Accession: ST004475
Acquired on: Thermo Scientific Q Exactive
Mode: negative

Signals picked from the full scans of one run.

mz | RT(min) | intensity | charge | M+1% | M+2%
140.964 | 17.79 | 8.6e4 | - | - | -
159.103 | 17.79 | 6.7e4 | - | - | -
100.004 | 17.79 | 6.5e4 | - | - | -
271.228 | 17.79 | 5.8e4 | - | - | -
77.015 | 17.79 | 5.2e4 | - | - | -
144.067 | 17.79 | 5.0e4 | - | - | -
158.082 | 17.79 | 4.1e4 | - | - | -
148.063 | 17.79 | 3.6e4 | - | - | -
196.073 | 17.79 | 3.3e4 | - | - | -
197.012 | 17.79 | 3.3e4 | - | - | -
172.098 | 17.79 | 3.1e4 | - | - | -
94.951 | 17.83 | 9.8e4 | - | - | -
174.962 | 17.83 | 3.6e4 | - | - | -
232.979 | 17.85 | 3.7e5 | - | - | -
120.035 | 17.86 | 2.3e5 | - | - | -
140.986 | 17.86 | 3.3e4 | - | - | -
357.938 | 17.87 | 3.9e4 | - | - | -
459.327 | 17.88 | 2.0e5 | 1 | 34 | -
156.944 | 17.89 | 6.8e4 | - | - | -
519.348 | 17.90 | 7.0e4 | 1 | 38 | -
335.902 | 17.90 | 6.0e4 | - | - | -
173.957 | 17.91 | 2.5e5 | - | - | -
336.898 | 17.91 | 2.2e5 | 1 | 22 | 12
174.955 | 17.91 | 1.7e5 | - | - | -
522.322 | 17.91 | 5.8e4 | 1 | 40 | -
300.968 | 17.92 | 5.9e4 | - | - | -
200.023 | 17.92 | 3.8e4 | - | - | -
140.964 | 17.93 | 6.7e4 | - | - | -
141.071 | 17.94 | 7.2e4 | - | - | -
165.041 | 17.94 | 3.5e4 | - | - | -
244.961 | 17.94 | 3.1e4 | - | - | -
157.976 | 17.95 | 4.6e4 | - | - | -
136.991 | 17.96 | 2.5e5 | - | - | -
156.005 | 17.96 | 2.5e5 | - | - | -
92.034 | 17.96 | 5.9e4 | - | - | -
130.957 | 17.96 | 5.2e4 | - | - | -
155.947 | 17.97 | 1.0e5 | - | - | -
154.939 | 17.97 | 1.0e5 | - | - | -
96.985 | 17.98 | 6.2e4 | - | - | -
96.977 | 17.99 | 2.6e5 | - | - | -
196.994 | 18.00 | 1.8e5 | - | - | -
379.909 | 18.00 | 3.9e4 | - | - | -
155.063 | 18.02 | 1.0e5 | - | - | -
380.905 | 18.02 | 7.1e4 | - | - | -
95.010 | 18.03 | 1.0e5 | - | - | -
141.071 | 18.03 | 6.4e4 | - | - | -
94.951 | 18.04 | 1.1e5 | - | - | -
140.964 | 18.04 | 6.7e4 | - | - | -
154.940 | 18.05 | 1.0e5 | - | - | -
165.040 | 18.09 | 3.2e4 | - | - | -
157.006 | 18.10 | 1.1e5 | - | - | -
402.359 | 18.10 | 9.2e4 | 1 | 26 | -
155.064 | 18.11 | 9.6e4 | - | - | -
430.390 | 18.12 | 2.2e5 | 1 | 24 | -
154.940 | 18.14 | 9.7e4 | - | - | -
140.963 | 18.21 | 6.0e4 | - | - | -
114.936 | 18.23 | 6.6e4 | - | - | -
140.964 | 18.26 | 6.1e4 | - | - | -
114.936 | 18.31 | 5.0e4 | - | - | -
173.957 | 18.33 | 1.3e5 | - | - | -
95.010 | 18.43 | 7.0e4 | - | - | -
83.001 | 18.45 | 3.9e4 | - | - | -
173.957 | 18.49 | 1.3e5 | - | - | -
248.973 | 18.52 | 3.6e4 | - | - | -
154.940 | 18.57 | 7.6e4 | - | - | -
76.970 | 18.61 | 3.5e5 | - | - | -
95.010 | 18.63 | 7.4e4 | - | - | -
155.064 | 18.64 | 6.9e4 | - | - | -
141.071 | 18.64 | 5.0e4 | - | - | -
94.951 | 18.71 | 7.5e4 | - | - | -
140.964 | 18.71 | 5.5e4 | - | - | -
301.932 | 18.71 | 5.0e4 | - | - | -
83.001 | 18.71 | 4.3e4 | - | - | -
302.928 | 18.73 | 9.3e4 | - | - | -
257.925 | 18.73 | 3.5e4 | - | - | -
94.951 | 18.75 | 6.5e4 | - | - | -
205.160 | 18.78 | 1.9e5 | 1 | 16 | -
95.011 | 18.80 | 6.5e4 | - | - | -
83.049 | 18.83 | 4.2e4 | - | - | -
154.940 | 18.94 | 6.4e4 | - | - | -
83.001 | 18.94 | 4.6e4 | - | - | -
94.951 | 18.97 | 4.9e4 | - | - | -
140.963 | 19.08 | 6.6e4 | - | - | -
83.049 | 19.23 | 4.7e4 | - | - | -
94.951 | 19.25 | 5.3e4 | - | - | -
154.940 | 19.39 | 5.3e4 | - | - | -
140.964 | 19.46 | 7.3e4 | - | - | -
83.001 | 19.46 | 4.5e4 | - | - | -
140.963 | 19.59 | 8.0e4 | - | - | -
141.070 | 19.64 | 7.7e4 | - | - | -
173.957 | 19.73 | 5.8e4 | - | - | -
140.964 | 19.75 | 7.9e4 | - | - | -
141.071 | 19.77 | 7.9e4 | - | - | -
